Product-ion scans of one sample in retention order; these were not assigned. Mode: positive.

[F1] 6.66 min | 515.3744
81.070:34
93.070:27
95.086:46
105.070:23
107.086:38
109.102:59
119.086:23
121.102:60
123.117:31
133.101:100
135.117:36
145.102:28
147.117:42
149.133:26
159.118:31
161.133:54
175.148:35
187.148:44
189.164:25
201.164:32
205.160:38
215.179:35

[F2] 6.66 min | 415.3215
81.071:56
93.070:34
95.086:100
107.086:60
109.102:69
119.086:48
121.102:74
133.101:54
135.117:75
145.102:38
147.117:58
149.133:63
159.117:63
161.133:41
163.112:34
163.148:36
173.133:81
177.128:61
189.164:43
191.143:99
195.138:35
205.159:46

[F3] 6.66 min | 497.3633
81.071:49
93.071:38
95.086:60
105.070:37
107.086:59
109.102:56
119.086:54
121.101:76
123.117:35
133.101:80
135.117:41
137.096:37
145.101:53
147.117:47
159.117:56
161.133:39
173.133:51
175.149:31
187.148:33
191.143:100
199.149:39
201.164:36

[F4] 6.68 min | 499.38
81.070:56
93.070:34
95.086:75
105.070:37
107.086:60
109.101:72
119.086:43
121.101:100
123.117:44
133.101:79
135.117:43
137.096:36
145.101:38
147.117:49
149.133:26
159.117:50
161.132:35
173.133:47
175.148:36
187.148:32
191.143:99
201.164:47

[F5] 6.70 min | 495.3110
81.070:39
93.070:100
95.086:63
105.070:32
107.049:22
107.086:54
109.101:23
119.086:42
121.101:33
123.081:22
125.096:45
133.101:34
137.096:84
145.101:28
147.117:27
149.096:25
157.101:28
159.117:32
161.132:23
171.117:22
203.143:35
217.159:48

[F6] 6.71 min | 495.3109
81.070:43
93.070:100
95.086:63
105.070:36
107.049:21
107.086:51
109.101:23
119.086:49
121.101:33
123.081:21
125.096:39
131.086:23
133.101:33
137.096:84
143.086:21
145.101:34
147.117:27
149.096:23
157.101:24
159.117:31
203.143:31
217.159:45

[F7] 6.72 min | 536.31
98.126:2
120.019:41
121.026:4
133.026:4
173.058:4
190.097:4
193.138:2
271.165:4
477.332:3
536.308:100

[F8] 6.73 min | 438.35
69.070:30
81.071:49
93.070:28
95.086:96
107.086:64
109.102:81
119.086:42
121.102:100
123.117:75
133.101:63
135.081:37
135.117:54
137.096:85
145.101:30
147.117:41
149.096:39
149.133:37
159.117:42
161.133:39
173.133:28
187.148:28
201.164:30

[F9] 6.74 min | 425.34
69.071:57
81.071:56
85.066:46
95.086:100
107.086:80
109.102:98
119.086:62
121.102:94
123.117:63
133.101:79
135.117:63
137.133:33
145.102:43
147.117:57
149.133:49
159.117:48
161.133:65
173.133:42
175.149:38
187.149:43
201.164:60
215.179:36

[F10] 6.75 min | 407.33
81.070:42
85.065:42
95.086:80
107.086:80
109.101:69
119.086:62
121.101:67
133.101:70
135.117:42
145.101:100
147.117:65
159.117:67
161.132:70
173.132:44
175.148:48
187.148:67
189.164:45
201.164:90
203.179:42
205.159:53
215.179:39
407.329:48

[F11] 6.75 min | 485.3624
71.050:22
81.070:26
85.065:39
95.086:70
107.086:47
109.101:49
119.086:36
121.101:56
133.101:100
135.117:32
145.102:35
147.117:37
149.132:30
159.117:41
161.132:55
163.148:32
175.148:37
187.148:55
189.163:42
193.159:30
201.164:42
205.159:90

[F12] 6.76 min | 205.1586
59.050:3
85.065:9
91.055:8
93.070:5
95.086:5
105.070:33
107.086:12
109.101:6
119.086:11
121.101:15
131.085:6
133.101:100
134.104:7
135.117:4
145.101:15
147.117:9
159.116:8
161.133:8
163.112:4
163.148:8
187.148:13
205.159:13

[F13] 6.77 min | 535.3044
64.049:1
64.053:8
120.019:27
133.027:3
134.035:8
135.042:3
147.042:1
189.089:1
190.096:1
203.105:3
231.065:1
232.071:12
245.079:6
271.168:1
272.102:3
299.127:1
300.135:1
301.142:3
369.204:4
491.316:2
507.310:1
535.304:100

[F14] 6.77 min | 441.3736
60.045:22
69.071:47
81.071:60
83.086:25
93.071:28
95.086:100
97.102:24
107.086:71
109.102:81
119.086:42
121.102:66
123.117:60
133.102:46
135.117:64
137.133:20
147.117:33
149.133:60
161.133:41
163.149:89
175.149:38
191.180:29
203.180:20

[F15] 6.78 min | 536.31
120.019:69
121.021:5
133.026:8
134.034:20
135.042:8
189.089:3
190.096:3
203.105:6
231.063:4
232.071:28
233.075:6
245.079:15
246.083:3
271.095:3
271.167:3
272.102:5
300.134:4
301.140:6
369.204:5
491.315:3
492.318:3
536.307:100

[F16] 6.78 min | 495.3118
63.913:46
79.055:49
81.071:65
93.071:80
95.086:72
105.071:44
107.086:57
119.086:52
121.102:35
125.060:100
125.097:30
131.086:30
133.102:42
137.097:49
145.102:44
149.097:28
157.102:33
159.117:37
201.128:31
203.144:60
215.144:71
217.159:42

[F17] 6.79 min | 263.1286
55.055:3
64.033:4
67.055:10
69.071:4
79.055:2
81.070:17
83.086:3
93.070:4
95.086:15
107.086:3
109.101:9
121.101:5
123.117:5
133.101:3
135.117:3
147.117:2
149.132:3
163.075:3
175.075:3
203.070:3
245.227:3
263.128:100

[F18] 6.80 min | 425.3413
64.054:32
81.070:27
85.065:49
95.086:61
107.086:50
109.102:59
119.086:50
121.101:56
123.117:31
133.101:100
135.117:38
145.101:39
147.117:39
149.133:39
159.117:46
161.132:49
163.148:29
173.132:32
187.148:51
189.164:28
201.164:47
215.179:29

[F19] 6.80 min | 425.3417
81.070:40
85.065:67
95.086:74
107.086:63
109.101:73
119.086:54
121.101:63
123.117:32
133.101:100
135.117:55
145.101:52
147.117:54
149.133:33
159.117:46
161.133:64
163.148:31
173.132:33
175.149:39
187.148:63
201.164:55
205.159:35
215.180:32

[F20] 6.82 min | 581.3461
69.071:4
93.071:4
95.086:3
105.071:2
107.086:3
119.086:3
135.118:2
189.089:3
287.164:2
425.245:3
493.332:2
521.324:100
522.328:19
581.348:4

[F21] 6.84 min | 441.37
57.071:20
69.071:30
81.071:71
83.086:24
93.070:24
95.086:100
96.089:18
107.086:49
109.102:66
119.086:22
121.101:40
123.117:56
133.101:34
135.117:47
137.133:50
138.136:19
147.117:27
149.133:33
161.132:23
163.148:30
175.148:32
187.149:21

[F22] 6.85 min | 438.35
69.071:25
81.070:74
93.070:27
95.086:100
105.070:23
107.086:44
109.102:65
119.086:31
121.101:51
123.117:59
133.101:36
135.117:31
137.133:63
145.101:28
147.117:28
149.096:26
149.133:24
159.117:29
161.133:27
173.133:24
187.148:24
201.164:22

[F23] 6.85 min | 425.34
64.043:34
69.071:35
81.071:69
85.065:32
95.086:100
107.086:71
109.102:81
119.086:45
121.101:90
123.117:67
133.101:83
135.117:60
137.133:35
145.101:46
147.117:44
149.133:37
159.117:43
161.133:40
173.133:38
175.149:48
187.148:40
201.164:51

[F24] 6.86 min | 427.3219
81.071:43
85.065:98
95.086:85
107.086:63
109.102:74
119.086:52
121.102:96
123.117:48
125.096:52
133.102:92
135.117:62
145.101:53
147.117:100
149.133:54
159.117:53
161.133:54
163.148:36
173.133:57
175.148:61
187.149:52
189.164:47
201.164:51

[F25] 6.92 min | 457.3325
63.939:38
81.071:54
95.086:76
107.086:69
109.102:83
119.086:41
121.102:100
123.117:64
125.097:54
133.102:55
135.117:58
147.117:60
149.133:75
153.091:35
161.133:43
173.133:39
175.148:62
187.149:64
189.164:57
203.180:38
215.180:38
411.326:76

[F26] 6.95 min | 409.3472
81.070:41
85.065:57
95.086:100
107.086:69
109.102:79
119.086:58
121.102:72
123.117:40
133.101:59
135.117:60
145.101:39
147.117:57
149.133:44
159.117:39
161.133:67
173.132:35
175.148:35
187.148:59
189.164:67
191.180:34
201.164:67
203.180:70

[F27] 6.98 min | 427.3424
55.055:31
57.034:34
57.071:84
67.055:48
69.071:68
71.086:58
81.071:86
83.086:74
85.102:33
93.070:23
95.086:100
97.065:24
97.102:58
107.086:34
109.102:62
111.117:20
121.102:57
123.117:28
125.096:19
135.117:52
139.112:20
149.133:31

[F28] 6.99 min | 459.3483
81.071:24
85.066:51
95.086:34
107.086:26
109.102:29
119.086:21
121.102:30
123.117:100
133.102:24
135.117:65
147.117:21
149.133:43
161.133:24
163.149:58
175.149:21
187.149:26
189.164:25
193.159:33
201.164:36
205.159:27
337.290:33
399.327:87

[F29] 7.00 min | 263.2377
55.055:12
57.071:15
67.055:74
69.071:24
79.055:14
81.071:100
83.086:22
91.055:12
93.071:22
95.086:97
107.086:17
109.102:61
119.086:13
121.102:24
123.117:28
133.102:21
135.118:14
147.117:15
149.133:14
161.133:15
245.227:22
263.238:23

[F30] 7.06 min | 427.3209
81.070:100
93.070:33
95.086:43
107.086:48
109.101:30
119.086:17
121.101:83
133.101:50
135.117:33
147.117:29
149.132:31
159.117:27
161.132:44
163.148:32
173.132:19
175.148:38
187.148:18
189.163:20
201.164:23
207.138:26
269.226:20
315.231:21

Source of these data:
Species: Euphorbiaceae
Mass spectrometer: Q-Exactive Plus
Preparation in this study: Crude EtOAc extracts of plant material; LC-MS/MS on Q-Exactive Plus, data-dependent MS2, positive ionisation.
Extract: ethyl acetate
Material: plant crude extract
Setting: New Caledonia
Method: Q-Exactive Plus, ddMS2, positive mode
Title: New Caledonian Euphorbiaceae part2
MassIVE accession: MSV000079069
